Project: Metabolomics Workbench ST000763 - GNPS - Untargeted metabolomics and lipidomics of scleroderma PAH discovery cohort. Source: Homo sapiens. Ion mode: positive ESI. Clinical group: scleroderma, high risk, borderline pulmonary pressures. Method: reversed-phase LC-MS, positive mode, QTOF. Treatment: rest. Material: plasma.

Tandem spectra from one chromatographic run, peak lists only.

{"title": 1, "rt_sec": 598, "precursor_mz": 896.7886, "mass": [261.221, 263.236, 337.274, 549.486, 550.489, 551.494, 573.487, 575.497, 576.507, 577.510, 597.487, 599.501, 601.516, 623.495, 625.514, 861.732, 879.741, 893.897], "RelativeIntensity": [3, 5, 4, 2, 6, 5, 3, 3, 2, 2, 25, 100, 26, 3, 4, 7, 72, 3]}

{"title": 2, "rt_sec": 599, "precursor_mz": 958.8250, "mass": [88.113, 611.503, 613.512, 625.516, 637.522, 639.533, 649.521, 661.520, 859.834, 875.721, 876.708, 900.712, 941.756], "RelativeIntensity": [3, 3, 3, 5, 12, 3, 5, 2, 3, 2, 100, 8, 9]}

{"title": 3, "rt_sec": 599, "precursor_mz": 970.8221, "mass": [203.179, 269.226, 287.238, 311.235, 313.256, 337.273, 339.290, 623.502, 625.518, 647.503, 649.518, 651.533, 671.500, 673.519, 697.518, 845.543, 953.754], "RelativeIntensity": [5, 6, 4, 5, 5, 12, 8, 77, 100, 12, 93, 7, 11, 16, 14, 9, 46]}

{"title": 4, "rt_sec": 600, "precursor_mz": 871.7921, "mass": [261.222, 262.225, 313.274, 337.274, 571.472, 572.476, 573.487, 574.490, 575.502, 576.505, 597.487, 598.490, 599.504, 600.506, 602.522, 836.720, 854.730, 868.974], "RelativeIntensity": [11, 5, 5, 5, 11, 21, 55, 82, 59, 88, 49, 85, 18, 38, 10, 17, 100, 4]}

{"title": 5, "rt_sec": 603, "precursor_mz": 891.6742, "mass": [88.077, 88.113, 89.117, 575.505, 576.506, 577.515, 578.521, 591.498, 603.536, 604.538, 618.523, 825.685, 874.756, 888.953, 891.678], "RelativeIntensity": [15, 97, 10, 11, 18, 11, 22, 4, 51, 100, 5, 4, 7, 6, 35]}

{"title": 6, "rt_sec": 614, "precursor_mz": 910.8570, "mass": [203.179, 262.253, 269.226, 287.237, 339.288, 563.499, 577.516, 589.517, 591.529, 601.517, 611.502, 612.608, 613.518, 623.502, 625.515, 637.514, 892.847, 893.757], "RelativeIntensity": [4, 5, 5, 9, 5, 10, 12, 100, 12, 8, 24, 7, 15, 18, 20, 11, 44, 37]}

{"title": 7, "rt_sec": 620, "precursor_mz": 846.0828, "mass": [236.234, 588.606, 758.575, 828.825], "RelativeIntensity": [13, 21, 84, 100]}

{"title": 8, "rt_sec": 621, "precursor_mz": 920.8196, "mass": [88.113, 613.892, 614.895, 615.898, 616.902], "RelativeIntensity": [2, 30, 89, 100, 10]}

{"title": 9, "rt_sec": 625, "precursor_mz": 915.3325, "mass": [609.865, 610.872, 611.878, 612.884, 613.889, 614.893, 915.330], "RelativeIntensity": [6, 49, 51, 34, 14, 2, 100]}

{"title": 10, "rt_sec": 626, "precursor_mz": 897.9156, "mass": [264.263, 265.272, 552.519, 575.504, 576.505, 577.516, 578.522, 598.583, 599.484, 600.499, 600.604, 615.622, 616.616, 624.503, 782.564, 810.610, 880.738, 880.855], "RelativeIntensity": [15, 22, 19, 41, 65, 29, 36, 44, 24, 54, 53, 18, 29, 50, 16, 45, 100, 26]}

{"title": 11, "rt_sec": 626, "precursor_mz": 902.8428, "mass": [576.504, 577.516, 578.521, 579.524, 599.503, 600.505, 601.514, 602.521, 603.526, 604.536, 605.540, 606.552, 607.556, 627.531, 628.537, 629.542, 867.771, 885.779], "RelativeIntensity": [6, 15, 24, 22, 8, 29, 55, 82, 100, 66, 76, 9, 10, 6, 22, 31, 11, 63]}

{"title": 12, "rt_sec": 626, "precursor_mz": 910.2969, "mass": [601.508, 602.532, 603.541, 604.541, 605.549, 605.842, 606.842, 607.848, 607.885, 608.857, 609.846, 609.872, 610.871, 611.877, 613.903, 628.530, 817.513, 910.297], "RelativeIntensity": [6, 6, 3, 3, 2, 17, 13, 14, 2, 13, 5, 8, 12, 4, 2, 5, 2, 100]}

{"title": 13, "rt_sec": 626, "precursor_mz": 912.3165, "mass": [287.232, 565.518, 589.502, 591.533, 606.840, 607.854, 608.862, 609.865, 610.868, 611.505, 611.872, 612.883, 613.884, 614.622, 625.522, 894.861, 895.768, 912.308], "RelativeIntensity": [2, 2, 2, 14, 2, 17, 20, 17, 14, 2, 7, 5, 2, 2, 1, 11, 2, 100]}

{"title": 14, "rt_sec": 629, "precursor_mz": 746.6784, "mass": [74.098, 74.105, 83.088, 100.113, 102.129, 184.072, 317.175, 318.181, 319.202, 369.355, 370.359, 605.533, 605.555, 746.679], "RelativeIntensity": [1, 1, 1, 30, 1, 4, 3, 2, 1, 2, 2, 1, 1, 100]}

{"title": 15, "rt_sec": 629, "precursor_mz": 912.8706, "mass": [264.269, 287.235, 313.263, 565.516, 589.515, 591.535, 599.503, 613.518, 614.620, 615.536, 625.517, 627.532, 630.618, 632.631, 639.526, 830.732, 894.865, 895.772], "RelativeIntensity": [20, 7, 5, 42, 10, 68, 20, 23, 19, 26, 15, 12, 30, 100, 9, 9, 57, 32]}

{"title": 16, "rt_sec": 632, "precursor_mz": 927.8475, "mass": [203.178, 269.225, 287.237, 288.240, 339.288, 341.304, 578.523, 603.531, 604.537, 605.547, 606.553, 625.516, 626.521, 627.533, 628.535, 653.549, 654.549, 910.791], "RelativeIntensity": [7, 7, 12, 5, 7, 7, 4, 12, 20, 55, 100, 18, 36, 21, 43, 4, 9, 41]}

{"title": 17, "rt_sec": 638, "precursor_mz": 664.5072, "mass": [149.135, 179.177, 203.178, 217.193, 257.219, 367.335, 369.352, 369.382, 629.537, 629.559, 647.534], "RelativeIntensity": [3, 6, 4, 4, 6, 5, 100, 3, 4, 2, 6]}

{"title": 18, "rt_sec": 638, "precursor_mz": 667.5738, "mass": [135.117, 147.117, 149.132, 161.132, 162.136, 175.148, 189.164, 203.179, 215.179, 233.226, 243.210, 244.214, 257.225, 259.242, 287.273, 288.276, 369.350, 370.354], "RelativeIntensity": [4, 5, 2, 6, 2, 3, 2, 2, 2, 3, 4, 3, 2, 3, 3, 2, 89, 100]}

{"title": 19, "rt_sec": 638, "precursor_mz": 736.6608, "mass": [70.067, 88.076, 88.113, 116.145, 369.356, 370.361, 431.278, 701.542, 701.576, 734.325, 736.660], "RelativeIntensity": [1, 27, 13, 2, 1, 3, 1, 1, 3, 2, 100]}

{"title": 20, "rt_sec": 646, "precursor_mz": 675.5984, "mass": [149.131, 177.163, 184.064, 184.076, 323.180, 324.183, 360.360, 369.349, 399.332, 433.188, 528.305, 576.428, 602.376, 640.590, 640.629, 640.670, 675.602], "RelativeIntensity": [1, 1, 1, 10, 3, 3, 7, 13, 1, 2, 5, 2, 5, 4, 25, 4, 100]}

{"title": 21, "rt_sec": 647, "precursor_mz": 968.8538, "mass": [580.537, 591.526, 599.503, 601.513, 619.558, 621.579, 647.600, 669.577, 669.596, 671.593, 673.601, 681.579, 867.815, 883.765, 910.782, 951.824, 951.859, 968.859], "RelativeIntensity": [2, 2, 4, 3, 2, 1, 1, 4, 2, 7, 2, 1, 3, 7, 19, 8, 3, 100]}

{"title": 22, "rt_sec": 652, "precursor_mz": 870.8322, "mass": [575.501, 579.536, 580.536, 581.539, 582.544, 583.545, 853.717, 868.054, 870.825], "RelativeIntensity": [1, 2, 10, 25, 34, 21, 1, 1, 100]}

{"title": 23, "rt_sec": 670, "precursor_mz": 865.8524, "mass": [563.551, 564.540, 565.550, 566.557, 577.523, 578.516, 580.540, 591.560, 591.582, 592.571, 594.594, 620.597, 648.638, 764.619, 805.627, 807.562, 830.698, 848.820], "RelativeIntensity": [7, 20, 36, 76, 17, 22, 10, 37, 12, 100, 20, 16, 10, 9, 10, 8, 9, 28]}

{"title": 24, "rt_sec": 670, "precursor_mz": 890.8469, "mass": [547.469, 561.521, 575.502, 577.520, 589.555, 591.567, 593.585, 603.533, 605.558, 617.586, 619.601, 645.617, 647.630, 673.646, 808.585, 873.825, 890.847], "RelativeIntensity": [4, 1, 11, 2, 6, 23, 48, 7, 1, 49, 8, 14, 2, 2, 1, 8, 100]}

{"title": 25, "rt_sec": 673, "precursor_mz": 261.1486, "mass": [98.976, 99.977, 99.986, 140.001, 158.998, 159.031, 160.000, 160.035, 178.105, 201.015, 201.062, 201.069, 242.979], "RelativeIntensity": [100, 23, 9, 38, 10, 16, 35, 25, 14, 18, 20, 22, 12]}

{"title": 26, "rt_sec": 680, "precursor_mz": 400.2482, "mass": [74.099, 88.078, 88.113, 100.112, 133.085, 220.919, 271.155, 279.927, 313.145, 382.313, 383.228, 383.279, 400.249], "RelativeIntensity": [5, 9, 100, 3, 2, 3, 6, 3, 2, 2, 2, 3, 44]}

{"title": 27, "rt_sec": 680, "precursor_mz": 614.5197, "mass": [55.057, 83.090, 100.113, 252.979, 266.999, 281.014, 295.033, 309.036, 521.274, 549.341, 551.307, 563.347, 579.377, 579.529, 597.372, 597.388, 597.464, 614.515], "RelativeIntensity": [1, 1, 18, 2, 2, 8, 3, 2, 4, 3, 3, 9, 9, 3, 1, 3, 3, 100]}

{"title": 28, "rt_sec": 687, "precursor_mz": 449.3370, "mass": [59.063, 88.115, 102.130, 196.144, 279.146, 328.946, 337.909, 345.242, 350.343, 366.208, 388.966, 388.996, 389.030, 389.344, 407.177, 407.245, 414.286, 449.339], "RelativeIntensity": [47, 3, 2, 1, 1, 3, 1, 2, 9, 4, 1, 1, 1, 2, 2, 1, 1, 100]}

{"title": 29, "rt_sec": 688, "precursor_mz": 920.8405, "mass": [367.337, 369.350, 621.565, 623.573, 647.575, 920.838], "RelativeIntensity": [3, 7, 2, 100, 10, 87]}

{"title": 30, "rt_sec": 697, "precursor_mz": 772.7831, "mass": [97.101, 111.117, 125.132, 184.073, 279.230, 298.275, 475.523, 492.549, 517.497, 531.511, 545.528, 571.617, 643.635, 755.761, 772.788], "RelativeIntensity": [2, 2, 2, 2, 3, 3, 37, 6, 2, 2, 2, 4, 4, 81, 100]}

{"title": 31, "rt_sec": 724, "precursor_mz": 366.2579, "mass": [88.113, 181.065, 201.046, 223.107, 279.093, 282.181, 324.192, 331.251, 366.261], "RelativeIntensity": [60, 2, 11, 5, 100, 3, 3, 4, 25]}

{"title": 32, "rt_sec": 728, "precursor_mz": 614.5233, "mass": [83.087, 100.113, 238.965, 252.981, 266.998, 281.015, 295.029, 297.019, 309.046, 549.323, 551.312, 563.341, 579.371, 579.531, 597.389, 597.430, 597.458, 614.515], "RelativeIntensity": [1, 21, 1, 2, 2, 8, 4, 1, 2, 2, 1, 10, 11, 2, 5, 1, 3, 100]}

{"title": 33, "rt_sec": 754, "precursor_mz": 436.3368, "mass": [88.113, 102.130, 113.133, 149.024, 167.035, 263.055, 269.159, 271.977, 279.159, 315.928, 348.029, 349.187, 353.195, 375.979, 391.286, 401.284, 419.314, 436.343], "RelativeIntensity": [10, 3, 3, 57, 8, 4, 3, 4, 9, 3, 6, 7, 15, 4, 57, 4, 12, 100]}

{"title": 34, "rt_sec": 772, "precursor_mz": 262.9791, "mass": [82.999, 101.008, 101.950, 104.993, 132.139, 142.976, 143.019, 143.055, 162.007, 180.978, 203.032, 203.075, 203.112, 204.871, 204.942, 204.975, 220.971, 262.982], "RelativeIntensity": [3, 5, 7, 38, 6, 4, 2, 8, 6, 8, 4, 6, 12, 1, 1, 2, 2, 100]}

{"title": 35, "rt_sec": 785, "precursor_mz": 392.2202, "mass": [71.088, 113.132, 121.028, 149.023, 150.026, 167.034, 168.037, 254.906, 262.152, 271.941, 279.157, 280.161, 286.893, 296.914, 314.925, 331.953, 392.226], "RelativeIntensity": [3, 2, 2, 100, 51, 13, 6, 2, 2, 6, 3, 8, 3, 7, 6, 7, 4]}

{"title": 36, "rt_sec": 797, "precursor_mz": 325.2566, "mass": [84.083, 88.113, 127.088, 180.174, 181.065, 196.108, 196.146, 208.169, 222.976, 223.107, 224.104, 238.155, 240.135, 242.187, 264.991, 266.153, 283.172, 308.259], "RelativeIntensity": [5, 100, 9, 4, 4, 5, 6, 5, 4, 17, 7, 22, 4, 12, 15, 6, 11, 4]}

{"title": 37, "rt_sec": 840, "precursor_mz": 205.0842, "mass": [63.931, 78.951, 103.003, 118.085, 119.980, 122.941, 127.955, 128.958, 145.053, 146.909, 149.023, 163.968, 169.967, 170.089, 170.968, 186.992, 187.993, 188.089], "RelativeIntensity": [7, 11, 6, 6, 10, 20, 56, 50, 5, 11, 6, 60, 93, 5, 100, 56, 69, 9]}

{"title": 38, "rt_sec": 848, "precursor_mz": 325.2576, "mass": [84.082, 88.113, 127.086, 139.015, 182.057, 196.143, 208.168, 220.974, 222.979, 223.107, 224.108, 224.175, 238.155, 242.113, 242.185, 264.989, 283.166, 325.260], "RelativeIntensity": [8, 100, 9, 5, 5, 7, 10, 5, 7, 18, 8, 5, 19, 5, 15, 16, 6, 56]}

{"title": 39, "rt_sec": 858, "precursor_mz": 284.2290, "mass": [88.113, 114.963, 127.087, 155.082, 163.998, 179.994, 182.087, 197.130, 199.181, 200.141, 224.051, 225.123, 239.148, 242.148, 249.190, 267.139, 267.168, 284.232], "RelativeIntensity": [100, 6, 7, 5, 5, 9, 5, 9, 14, 6, 6, 12, 16, 12, 6, 17, 12, 57]}

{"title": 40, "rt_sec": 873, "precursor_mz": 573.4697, "mass": [59.062, 183.191, 226.119, 252.984, 261.117, 266.996, 292.116, 339.160, 453.187, 455.227, 490.248, 490.278, 495.121, 513.183, 513.235, 529.097, 556.343, 573.467], "RelativeIntensity": [23, 1, 1, 1, 2, 1, 1, 1, 5, 4, 1, 1, 1, 7, 3, 2, 1, 100]}

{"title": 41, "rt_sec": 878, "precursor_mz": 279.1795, "mass": [54.989, 88.113, 98.976, 121.029, 149.023, 158.012, 158.996, 159.033, 173.052, 201.046, 205.086, 219.017, 219.054, 219.091], "RelativeIntensity": [2, 12, 100, 3, 78, 5, 51, 66, 4, 46, 9, 3, 25, 17]}

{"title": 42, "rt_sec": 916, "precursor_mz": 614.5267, "mass": [83.088, 100.112, 252.980, 266.998, 281.014, 295.028, 309.046, 309.078, 521.264, 549.326, 551.307, 563.346, 579.375, 579.533, 596.398, 597.377, 597.457], "RelativeIntensity": [6, 100, 5, 9, 28, 12, 6, 3, 4, 5, 10, 35, 40, 9, 2, 11, 19]}

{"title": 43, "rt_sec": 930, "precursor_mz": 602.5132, "mass": [88.076, 88.113, 525.204, 525.222, 602.505], "RelativeIntensity": [8, 35, 1, 2, 100]}

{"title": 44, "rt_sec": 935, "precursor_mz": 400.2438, "mass": [74.099, 88.077, 88.113, 100.112, 271.152, 279.930, 339.973, 341.178, 383.224, 383.278, 400.249], "RelativeIntensity": [6, 12, 100, 2, 3, 3, 6, 3, 2, 4, 73]}

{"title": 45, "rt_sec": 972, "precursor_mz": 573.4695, "mass": [59.063, 253.985, 261.116, 453.186, 455.230, 513.186, 513.226, 522.293, 573.463], "RelativeIntensity": [24, 1, 1, 3, 3, 3, 2, 1, 100]}

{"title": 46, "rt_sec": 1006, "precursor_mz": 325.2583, "mass": [84.083, 88.114, 154.097, 181.063, 196.145, 205.014, 208.170, 223.110, 224.138, 238.154, 242.186, 264.981, 265.001, 266.139, 283.140, 308.166, 308.192, 325.261], "RelativeIntensity": [9, 100, 10, 9, 12, 9, 8, 19, 8, 21, 15, 18, 9, 7, 8, 9, 7, 60]}

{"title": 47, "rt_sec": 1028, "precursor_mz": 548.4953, "mass": [88.115, 102.128, 107.050, 149.059, 163.110, 167.070, 205.120, 219.174, 317.111, 419.352, 461.151, 475.413, 488.240, 489.256, 490.265, 531.421, 531.480, 548.501], "RelativeIntensity": [4, 3, 16, 38, 7, 21, 4, 4, 2, 89, 2, 100, 3, 7, 2, 3, 13, 90]}

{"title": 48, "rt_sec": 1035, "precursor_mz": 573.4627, "mass": [59.063, 88.111, 253.981, 261.109, 383.313, 412.347, 453.182, 455.228, 455.237, 472.215, 472.249, 513.173, 513.192, 513.288, 522.309, 556.268, 556.413, 573.464], "RelativeIntensity": [22, 2, 2, 2, 1, 1, 3, 2, 1, 1, 1, 1, 4, 1, 1, 1, 1, 100]}

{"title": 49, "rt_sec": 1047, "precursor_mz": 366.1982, "mass": [88.113, 181.062, 201.047, 223.107, 279.093, 282.180, 324.192, 331.248, 366.199], "RelativeIntensity": [45, 2, 12, 5, 100, 3, 2, 3, 39]}

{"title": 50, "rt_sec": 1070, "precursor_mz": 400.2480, "mass": [74.100, 88.076, 88.113, 100.114, 209.130, 271.156, 313.182, 315.002, 382.311, 383.229, 383.275, 400.249], "RelativeIntensity": [12, 32, 100, 5, 4, 4, 3, 3, 5, 4, 4, 69]}

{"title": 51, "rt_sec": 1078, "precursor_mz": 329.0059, "mass": [80.974, 98.985, 100.993, 162.927, 164.930, 165.041, 174.991, 176.988, 183.075, 242.155, 250.995, 251.005, 252.994, 253.033, 269.002, 312.155, 312.294, 329.004], "RelativeIntensity": [4, 100, 3, 5, 2, 3, 36, 24, 4, 4, 13, 4, 37, 3, 3, 4, 3, 99]}

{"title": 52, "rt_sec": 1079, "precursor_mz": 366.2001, "mass": [84.082, 88.076, 88.113, 100.111, 181.053, 201.044, 204.943, 218.024, 223.105, 223.126, 240.167, 279.093, 282.181, 283.189, 314.922, 324.191, 331.954, 366.202], "RelativeIntensity": [4, 4, 23, 7, 5, 13, 3, 3, 17, 3, 6, 100, 9, 6, 8, 8, 8, 52]}

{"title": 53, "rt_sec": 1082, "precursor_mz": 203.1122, "mass": [83.000, 101.009, 101.955, 101.982, 102.089, 116.067, 128.956, 143.016, 143.036, 143.055, 151.078, 161.068, 161.971, 162.008, 170.108, 173.113, 190.046, 203.109], "RelativeIntensity": [100, 62, 6, 4, 4, 3, 3, 15, 11, 84, 4, 4, 4, 3, 3, 3, 5, 19]}

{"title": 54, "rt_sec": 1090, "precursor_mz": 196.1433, "mass": [59.051, 69.965, 71.943, 95.027, 112.051, 113.951, 113.987, 136.928, 137.049, 137.104, 151.097, 154.062, 154.098, 154.977, 161.080, 179.086, 179.120, 196.145], "RelativeIntensity": [5, 12, 15, 6, 42, 95, 8, 4, 7, 6, 9, 17, 45, 100, 13, 19, 5, 91]}

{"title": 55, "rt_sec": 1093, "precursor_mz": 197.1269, "mass": [95.061, 112.074, 113.035, 113.057, 113.074, 113.950, 114.952, 136.924, 137.103, 141.093, 152.926, 155.052, 155.082, 155.976, 169.094, 169.885, 179.131, 197.127], "RelativeIntensity": [3, 3, 34, 3, 2, 4, 10, 2, 4, 13, 13, 3, 49, 16, 2, 3, 3, 100]}

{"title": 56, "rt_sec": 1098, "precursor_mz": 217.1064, "mass": [54.989, 58.067, 71.953, 97.993, 98.976, 111.040, 114.919, 118.088, 155.067, 155.075, 156.940, 157.017, 157.028, 158.012, 158.941, 175.980, 200.144, 217.105], "RelativeIntensity": [4, 3, 4, 6, 100, 3, 14, 17, 5, 5, 5, 32, 5, 65, 8, 4, 14, 93]}

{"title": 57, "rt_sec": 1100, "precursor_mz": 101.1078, "mass": [54.044, 55.057, 56.061, 59.064, 60.047, 82.999, 83.085, 84.091, 101.111], "RelativeIntensity": [1, 15, 28, 19, 3, 1, 3, 32, 100]}

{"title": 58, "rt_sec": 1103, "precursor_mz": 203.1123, "mass": [82.999, 98.975, 101.010, 101.954, 101.971, 102.093, 102.974, 120.941, 133.095, 143.020, 143.032, 143.056, 159.083, 161.099, 162.003, 173.105, 186.091, 203.114], "RelativeIntensity": [100, 4, 83, 5, 5, 6, 7, 4, 8, 27, 5, 89, 8, 11, 11, 13, 5, 29]}

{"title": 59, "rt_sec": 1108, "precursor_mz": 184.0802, "mass": [58.074, 59.062, 82.999, 84.083, 101.009, 101.101, 101.947, 111.011, 119.020, 124.024, 125.106, 142.054, 142.095, 142.977, 143.017, 143.056, 161.070, 184.082], "RelativeIntensity": [4, 4, 100, 7, 41, 6, 5, 2, 3, 51, 6, 6, 6, 9, 14, 31, 4, 19]}

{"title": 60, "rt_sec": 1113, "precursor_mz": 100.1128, "mass": [53.042, 55.058, 83.087, 100.114], "RelativeIntensity": [4, 100, 76, 70]}

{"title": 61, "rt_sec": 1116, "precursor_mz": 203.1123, "mass": [82.998, 84.003, 91.054, 101.009, 101.948, 101.971, 102.094, 102.968, 105.074, 123.078, 125.021, 143.002, 143.016, 143.054, 144.060, 162.006, 203.115], "RelativeIntensity": [100, 6, 3, 61, 6, 5, 16, 3, 4, 4, 12, 9, 17, 77, 5, 5, 42]}
